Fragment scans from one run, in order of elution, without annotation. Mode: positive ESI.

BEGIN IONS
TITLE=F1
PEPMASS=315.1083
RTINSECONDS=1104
97.038 8
99.057 6
129.052 5
135.041 13
136.062 4
149.073 17
152.071 100
153.058 16
213.021 4
241.110 5
269.163 4
273.208 5
295.201 6
296.354 8
END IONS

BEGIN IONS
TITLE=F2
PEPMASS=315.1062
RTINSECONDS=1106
110.043 7
130.099 4
135.042 7
149.072 9
152.069 100
153.055 13
153.070 10
169.097 4
END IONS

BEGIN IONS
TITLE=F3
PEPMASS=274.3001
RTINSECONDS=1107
106.097 15
111.096 2
121.109 2
123.091 1
130.078 2
155.093 2
167.947 2
171.057 2
213.134 2
213.258 2
215.016 2
227.024 2
228.210 2
230.271 3
256.287 17
257.292 7
272.291 2
274.299 100
END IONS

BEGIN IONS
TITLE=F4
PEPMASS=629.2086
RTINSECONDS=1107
97.039 26
110.073 7
112.059 41
113.065 8
152.071 100
188.085 9
205.108 8
227.091 8
262.062 7
292.182 7
299.130 7
306.083 7
326.073 9
327.092 9
366.076 7
368.250 7
478.141 28
585.181 9
END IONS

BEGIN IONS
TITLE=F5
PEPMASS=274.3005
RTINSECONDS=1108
102.066 5
107.061 5
115.064 5
132.067 5
153.141 5
158.030 4
166.104 7
167.152 6
167.167 5
170.062 7
174.049 7
181.137 6
193.084 6
226.108 6
231.168 6
254.266 11
256.289 33
274.300 100
END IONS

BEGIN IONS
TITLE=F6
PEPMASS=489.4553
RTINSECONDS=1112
126.102 10
152.073 12
153.079 8
181.073 9
185.106 8
238.140 8
249.137 8
253.131 11
316.285 8
387.168 8
404.251 8
426.375 11
428.365 9
444.396 100
445.398 54
446.397 32
447.386 13
489.452 55
END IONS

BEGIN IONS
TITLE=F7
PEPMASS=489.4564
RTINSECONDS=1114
149.156 7
173.082 7
207.050 6
208.110 6
217.170 6
268.105 6
286.164 6
329.077 7
359.219 8
365.406 6
387.157 6
396.104 6
427.379 6
441.264 6
444.391 100
445.391 24
446.387 17
489.453 34
END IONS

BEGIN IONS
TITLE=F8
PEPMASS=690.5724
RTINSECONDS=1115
99.079 9
109.112 12
123.126 8
152.074 10
169.100 8
237.248 14
239.263 8
255.166 9
270.136 8
280.296 10
282.304 8
311.307 8
313.305 8
365.150 8
549.537 100
550.552 37
622.086 9
687.335 10
END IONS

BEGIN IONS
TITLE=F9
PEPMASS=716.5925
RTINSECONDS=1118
109.110 7
121.114 8
135.128 10
164.026 7
219.234 7
237.248 6
286.148 6
310.002 7
318.154 9
368.415 7
399.289 6
440.274 7
445.189 8
449.044 7
488.243 7
575.558 100
576.565 29
577.570 14
END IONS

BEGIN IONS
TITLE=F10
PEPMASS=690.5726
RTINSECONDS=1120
95.092 6
237.244 8
239.264 10
270.115 5
280.292 8
311.290 5
429.032 4
549.540 100
550.541 37
551.551 10
552.564 5
END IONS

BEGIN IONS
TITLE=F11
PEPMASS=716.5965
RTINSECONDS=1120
176.093 8
179.102 10
219.231 10
220.232 7
222.081 7
237.243 14
262.033 7
263.164 9
281.302 8
326.228 7
339.318 8
380.654 8
392.140 12
408.139 7
522.240 8
575.560 100
576.564 26
577.560 8
END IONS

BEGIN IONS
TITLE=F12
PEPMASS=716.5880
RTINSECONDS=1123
135.125 6
149.143 5
219.232 4
244.155 6
309.157 5
312.300 7
426.189 4
575.555 100
576.484 6
576.563 50
577.575 11
END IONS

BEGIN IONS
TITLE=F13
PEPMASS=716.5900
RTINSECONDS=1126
107.091 5
121.113 6
135.135 4
151.163 5
237.248 8
238.252 7
251.147 5
265.273 8
280.294 8
308.331 6
317.047 4
515.229 4
563.565 5
575.560 100
576.563 40
577.567 12
END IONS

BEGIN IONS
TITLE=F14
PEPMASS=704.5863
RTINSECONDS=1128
97.113 7
135.128 7
171.091 8
172.964 7
186.989 8
199.026 7
209.049 8
235.266 8
238.241 10
239.116 9
257.174 8
270.111 8
325.296 9
364.183 8
373.224 7
561.536 11
563.556 100
564.560 49
END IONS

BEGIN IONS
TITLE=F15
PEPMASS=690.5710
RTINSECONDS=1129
239.259 11
280.287 7
549.540 100
550.546 35
551.548 9
END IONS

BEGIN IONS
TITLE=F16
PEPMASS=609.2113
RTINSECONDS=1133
471.182 11
491.204 11
493.203 9
499.179 48
500.190 9
517.187 32
518.194 11
525.185 13
527.174 68
528.177 27
544.185 16
545.188 100
546.193 32
547.196 15
562.204 15
563.201 34
564.205 26
609.212 28
END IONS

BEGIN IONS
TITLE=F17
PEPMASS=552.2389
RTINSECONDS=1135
148.064 50
164.061 27
231.056 36
233.054 21
251.070 18
279.959 49
280.973 34
281.968 100
282.976 22
283.975 78
297.969 35
299.974 46
323.950 22
324.958 22
325.957 39
508.244 25
550.240 64
552.241 74
END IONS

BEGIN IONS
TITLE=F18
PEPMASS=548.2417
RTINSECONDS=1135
97.073 19
132.920 22
134.917 23
148.065 49
164.061 49
231.057 21
249.067 20
277.953 33
279.972 100
280.963 34
281.974 88
283.977 24
295.973 40
296.969 21
297.970 26
323.956 24
392.098 19
506.244 23
END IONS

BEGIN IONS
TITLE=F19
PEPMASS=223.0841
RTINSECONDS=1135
115.064 25
119.101 27
125.106 37
152.118 32
157.086 36
162.983 31
163.053 33
178.985 24
191.017 79
194.070 27
207.046 100
209.029 93
210.038 32
END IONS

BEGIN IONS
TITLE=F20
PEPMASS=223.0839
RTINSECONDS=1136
104.974 34
123.092 36
132.098 42
163.126 38
165.091 35
191.018 71
192.018 100
204.117 34
207.052 94
208.043 45
209.013 54
209.044 73
END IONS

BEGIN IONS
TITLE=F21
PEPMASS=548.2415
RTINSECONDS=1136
134.916 31
148.063 49
164.060 31
229.054 37
277.963 22
278.957 43
279.967 100
280.973 38
281.973 51
283.968 27
295.967 45
296.974 28
297.972 71
321.956 23
322.956 18
390.098 19
506.243 26
548.239 49
END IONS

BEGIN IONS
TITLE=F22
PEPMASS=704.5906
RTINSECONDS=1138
99.058 5
120.090 9
121.111 9
135.129 9
136.079 8
207.133 7
233.250 5
239.259 10
277.128 5
313.309 7
325.314 5
335.178 5
415.288 5
561.545 15
562.544 10
563.557 100
564.561 46
565.550 8
END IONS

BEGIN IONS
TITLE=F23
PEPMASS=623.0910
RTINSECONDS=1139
269.962 6
287.973 5
289.968 9
290.956 7
331.985 13
333.981 5
351.994 9
394.007 22
414.017 16
416.011 11
456.031 23
458.031 7
476.039 23
478.035 39
540.058 100
541.062 13
558.070 32
623.092 100
END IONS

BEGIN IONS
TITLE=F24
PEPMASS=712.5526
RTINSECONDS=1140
121.115 7
156.052 6
164.023 16
182.040 9
233.080 6
237.244 9
265.276 6
325.295 6
549.546 24
550.540 7
571.519 20
572.523 9
572.563 7
575.552 100
576.568 8
669.500 7
669.530 10
712.545 15
END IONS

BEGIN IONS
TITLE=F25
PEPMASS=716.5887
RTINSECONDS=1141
95.098 5
149.144 5
237.246 6
280.289 12
308.325 7
339.326 5
572.537 5
575.561 100
576.561 44
577.560 9
END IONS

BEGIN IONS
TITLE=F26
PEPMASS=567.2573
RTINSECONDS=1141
178.094 7
221.141 9
282.306 8
297.964 7
310.349 11
314.966 10
315.967 15
325.947 8
339.966 7
341.959 13
343.936 10
475.237 10
477.258 35
478.260 16
521.244 10
522.238 7
564.425 20
567.259 100
END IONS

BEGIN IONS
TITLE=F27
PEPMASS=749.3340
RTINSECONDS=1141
112.093 6
121.091 4
123.051 5
184.093 7
237.133 4
351.169 4
375.096 4
403.175 4
404.092 5
447.224 4
551.350 5
589.587 6
616.331 4
659.338 16
660.350 5
661.339 4
703.345 5
749.334 100
END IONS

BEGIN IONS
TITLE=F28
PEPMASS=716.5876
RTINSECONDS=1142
123.127 5
237.242 6
265.281 6
280.286 6
575.561 100
576.561 47
577.577 11
END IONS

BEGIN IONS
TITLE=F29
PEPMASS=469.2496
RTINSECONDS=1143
168.078 6
232.129 6
235.190 6
238.096 7
263.179 7
271.206 7
278.121 6
279.183 6
282.192 6
297.152 7
304.987 5
344.206 5
355.235 7
366.279 6
423.202 5
423.240 16
467.307 6
469.246 100
END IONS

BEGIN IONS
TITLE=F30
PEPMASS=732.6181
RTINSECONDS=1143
95.091 6
99.090 6
123.127 6
135.134 5
149.150 9
151.164 9
184.088 10
239.265 11
265.282 5
294.302 11
339.328 8
385.274 6
413.261 7
474.134 5
589.577 100
590.578 35
591.590 69
592.590 25
END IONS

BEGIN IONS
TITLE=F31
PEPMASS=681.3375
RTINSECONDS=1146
95.058 4
146.042 4
168.164 3
331.065 4
365.173 4
366.269 4
371.195 3
427.350 3
450.307 3
521.497 3
537.539 4
545.316 4
579.158 3
591.330 22
592.331 5
635.318 4
679.514 5
681.337 100
END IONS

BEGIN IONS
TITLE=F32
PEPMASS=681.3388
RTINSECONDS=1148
125.071 4
129.065 4
169.801 5
181.103 4
291.273 4
307.154 3
389.182 4
499.325 3
538.533 6
539.545 4
545.323 5
589.319 6
591.334 15
592.323 6
635.324 13
678.351 5
679.536 5
681.336 100
END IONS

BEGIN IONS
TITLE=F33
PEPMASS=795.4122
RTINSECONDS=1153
148.978 3
193.095 3
221.152 3
282.205 3
287.175 5
301.137 3
303.264 3
308.219 3
399.267 4
546.279 3
551.324 3
648.546 3
659.394 3
660.444 3
703.412 3
705.414 7
750.411 3
795.414 100
END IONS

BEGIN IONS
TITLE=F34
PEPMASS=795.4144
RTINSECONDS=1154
123.049 5
165.169 5
179.082 4
180.112 5
197.100 5
263.150 4
268.102 4
268.985 4
287.160 5
292.092 5
339.196 4
459.086 5
705.407 11
736.572 4
749.408 6
750.395 5
792.361 5
795.419 100
END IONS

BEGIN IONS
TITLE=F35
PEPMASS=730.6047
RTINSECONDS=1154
95.097 5
97.108 5
120.978 5
121.111 7
123.055 7
125.071 5
135.132 7
136.139 5
166.101 5
251.262 5
317.202 5
326.304 5
585.540 6
589.570 100
590.577 34
591.586 57
592.605 28
695.300 5
END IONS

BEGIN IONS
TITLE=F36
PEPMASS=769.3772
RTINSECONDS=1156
115.081 5
131.045 8
140.085 5
145.007 7
184.093 7
197.099 6
211.103 5
235.126 5
244.152 5
321.164 6
371.266 8
407.230 8
588.268 6
588.304 5
641.601 5
723.368 7
766.590 7
769.377 100
END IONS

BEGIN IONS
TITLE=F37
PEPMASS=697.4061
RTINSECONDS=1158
128.080 10
181.108 8
219.102 7
260.174 9
277.201 7
285.127 7
296.043 7
324.246 7
341.244 13
351.172 7
353.197 8
363.188 7
381.225 9
535.509 7
555.082 7
657.513 7
695.457 7
697.413 100
END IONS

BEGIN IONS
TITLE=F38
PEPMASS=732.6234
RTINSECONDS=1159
96.097 7
97.110 13
109.116 10
121.109 13
151.159 9
165.178 9
175.148 6
184.092 9
294.313 9
325.303 11
353.332 10
589.520 8
589.574 100
590.576 81
591.588 91
592.595 36
593.601 9
691.364 6
END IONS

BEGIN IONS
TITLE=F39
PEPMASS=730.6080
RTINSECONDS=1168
95.097 6
111.128 7
118.098 7
123.126 7
184.083 7
204.191 6
239.266 7
265.283 9
280.304 6
294.308 10
326.327 6
339.324 6
586.548 8
589.575 83
590.578 29
591.589 100
592.591 25
728.563 8
END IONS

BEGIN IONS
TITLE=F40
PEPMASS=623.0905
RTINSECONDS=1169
247.955 4
289.973 6
291.966 4
329.992 5
331.985 11
351.993 7
394.008 18
414.017 18
416.015 11
456.029 16
458.024 6
476.039 17
478.036 36
479.040 7
540.056 84
541.059 11
558.070 24
623.092 100
END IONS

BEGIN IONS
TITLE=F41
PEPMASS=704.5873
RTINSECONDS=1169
95.091 5
109.110 4
149.142 5
173.145 5
234.253 4
239.263 11
294.307 4
295.313 5
299.095 4
313.296 4
343.038 4
390.128 5
411.188 4
561.547 11
562.560 9
563.557 100
564.560 51
565.561 11
END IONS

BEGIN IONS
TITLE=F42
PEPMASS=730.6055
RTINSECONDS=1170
97.109 8
105.076 8
109.110 8
135.130 12
147.120 8
149.147 11
164.027 11
165.185 10
247.268 9
251.152 9
265.279 14
294.305 15
589.577 95
590.566 34
591.588 100
592.596 37
593.604 9
686.408 8
END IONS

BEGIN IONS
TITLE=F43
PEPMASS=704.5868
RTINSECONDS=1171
95.094 7
97.114 5
109.111 9
110.117 5
113.067 6
121.112 6
132.069 5
218.117 6
223.119 10
226.188 8
239.262 8
240.271 9
294.311 9
561.531 11
562.556 6
563.558 100
564.558 40
565.568 16
END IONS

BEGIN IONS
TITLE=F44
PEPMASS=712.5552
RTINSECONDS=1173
107.092 9
109.110 15
120.973 22
121.107 8
123.128 10
164.025 50
219.232 8
265.282 9
280.292 20
415.264 10
549.539 21
550.552 8
551.557 8
571.525 22
575.559 100
669.518 21
670.520 24
712.562 16
END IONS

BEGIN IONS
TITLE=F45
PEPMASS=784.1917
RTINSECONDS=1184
97.037 8
99.087 8
138.100 7
141.067 7
153.070 6
179.079 9
189.174 7
199.165 6
233.194 6
236.154 8
286.189 13
310.347 6
315.222 8
376.238 6
441.259 7
474.247 7
554.061 11
784.198 100
END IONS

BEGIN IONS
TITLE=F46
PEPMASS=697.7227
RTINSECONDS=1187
198.130 13
360.359 100
361.364 31
696.135 18
END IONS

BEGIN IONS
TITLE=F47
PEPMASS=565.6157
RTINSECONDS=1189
181.097 12
211.115 7
281.318 25
282.172 7
282.305 91
283.305 18
291.168 7
295.958 9
299.334 24
309.147 7
309.355 30
310.338 100
311.337 9
313.965 11
327.370 34
563.256 8
563.424 16
565.623 12
END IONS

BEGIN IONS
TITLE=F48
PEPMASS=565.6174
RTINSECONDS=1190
193.102 11
229.071 9
281.324 13
282.306 98
283.309 10
297.977 9
299.340 22
300.335 14
309.362 13
310.340 100
311.341 23
311.962 12
327.365 14
328.368 11
361.367 8
475.223 9
563.429 11
565.610 11
END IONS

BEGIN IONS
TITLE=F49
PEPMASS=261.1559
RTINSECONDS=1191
99.077 11
145.101 6
157.119 6
164.112 6
167.085 11
168.088 6
171.044 7
176.106 8
189.158 8
202.069 6
204.134 9
204.158 6
219.124 6
235.112 8
241.152 6
245.084 7
259.170 7
261.157 100
END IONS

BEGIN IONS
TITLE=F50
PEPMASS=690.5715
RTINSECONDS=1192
113.147 4
123.051 6
237.244 10
239.265 6
311.286 10
547.514 5
549.539 100
550.539 31
551.537 11
552.566 4
END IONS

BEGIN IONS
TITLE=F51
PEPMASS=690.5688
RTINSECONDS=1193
121.112 10
237.242 11
239.262 10
280.285 6
313.306 5
547.527 7
549.540 100
550.544 39
551.559 10
END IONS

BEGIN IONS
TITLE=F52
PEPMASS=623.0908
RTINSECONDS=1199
287.972 6
289.969 12
331.983 13
351.999 12
373.994 7
394.005 25
396.009 8
414.015 12
416.010 20
456.032 24
458.036 6
476.035 26
478.034 35
540.057 100
541.055 12
558.070 30
559.075 6
623.091 97
END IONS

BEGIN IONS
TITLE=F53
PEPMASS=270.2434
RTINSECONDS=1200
123.088 7
140.119 11
152.140 6
167.130 36
168.118 57
169.100 11
179.136 22
203.106 10
207.169 20
208.166 6
224.152 10
225.177 100
226.172 16
227.127 6
227.170 10
228.143 6
230.161 7
254.156 6
END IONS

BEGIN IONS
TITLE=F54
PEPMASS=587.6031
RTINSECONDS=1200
118.987 5
123.061 6
133.003 6
156.966 5
173.068 5
205.107 5
227.119 6
237.128 10
252.901 5
281.169 6
307.191 5
345.277 15
353.227 5
375.262 8
383.323 6
459.081 7
542.176 6
587.604 100
END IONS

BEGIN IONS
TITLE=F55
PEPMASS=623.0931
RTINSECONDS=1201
245.958 8
331.984 16
333.985 9
351.985 8
373.999 7
394.008 23
414.016 16
416.012 13
456.030 22
458.026 8
476.043 23
478.036 35
496.047 9
540.056 73
541.062 10
558.070 40
559.070 6
623.091 100
END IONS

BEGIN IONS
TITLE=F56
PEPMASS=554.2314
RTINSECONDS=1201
167.077 15
223.086 66
225.065 100
226.065 18
231.035 15
267.022 29
283.968 23
284.971 14
285.036 52
299.091 84
300.093 17
301.091 33
303.053 17
355.100 64
356.104 55
550.678 14
551.692 24
552.249 17
END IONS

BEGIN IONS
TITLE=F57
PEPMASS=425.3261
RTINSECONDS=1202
101.065 7
125.029 8
131.017 6
164.941 8
167.125 7
182.099 9
221.095 8
226.970 7
239.075 7
251.053 8
251.148 8
298.194 28
355.189 7
382.279 10
382.309 8
409.304 6
423.328 8
425.326 100
END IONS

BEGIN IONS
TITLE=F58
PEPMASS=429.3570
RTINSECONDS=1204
131.070 3
158.980 4
159.012 3
175.048 7
189.023 3
231.050 3
233.106 4
281.157 3
298.197 3
299.200 4
301.178 3
310.362 3
311.319 4
359.274 3
361.157 3
413.275 3
427.339 16
429.359 100
END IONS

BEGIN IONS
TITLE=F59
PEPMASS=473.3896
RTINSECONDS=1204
108.064 3
108.093 4
125.120 3
161.033 3
175.055 6
188.064 3
191.086 3
233.988 3
241.080 3
251.070 3
327.187 3
337.265 6
345.263 3
361.096 3
413.251 4
425.226 3
471.376 27
473.390 100
END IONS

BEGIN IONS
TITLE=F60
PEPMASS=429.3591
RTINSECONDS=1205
117.000 4
123.128 3
135.139 3
137.102 3
158.978 13
162.117 5
165.008 6
168.126 3
173.068 5
226.973 8
253.138 4
260.054 3
261.155 4
293.201 3
304.225 3
409.318 3
427.366 9
429.359 100
END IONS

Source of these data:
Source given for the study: Colostethus panamansis
MS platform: maXis
Study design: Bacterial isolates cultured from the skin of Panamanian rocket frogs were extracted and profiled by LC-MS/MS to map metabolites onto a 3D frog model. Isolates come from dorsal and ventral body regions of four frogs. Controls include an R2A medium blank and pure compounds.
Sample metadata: setting: ventral skin; extract: ethyl acetate; medium: R2A broth
Data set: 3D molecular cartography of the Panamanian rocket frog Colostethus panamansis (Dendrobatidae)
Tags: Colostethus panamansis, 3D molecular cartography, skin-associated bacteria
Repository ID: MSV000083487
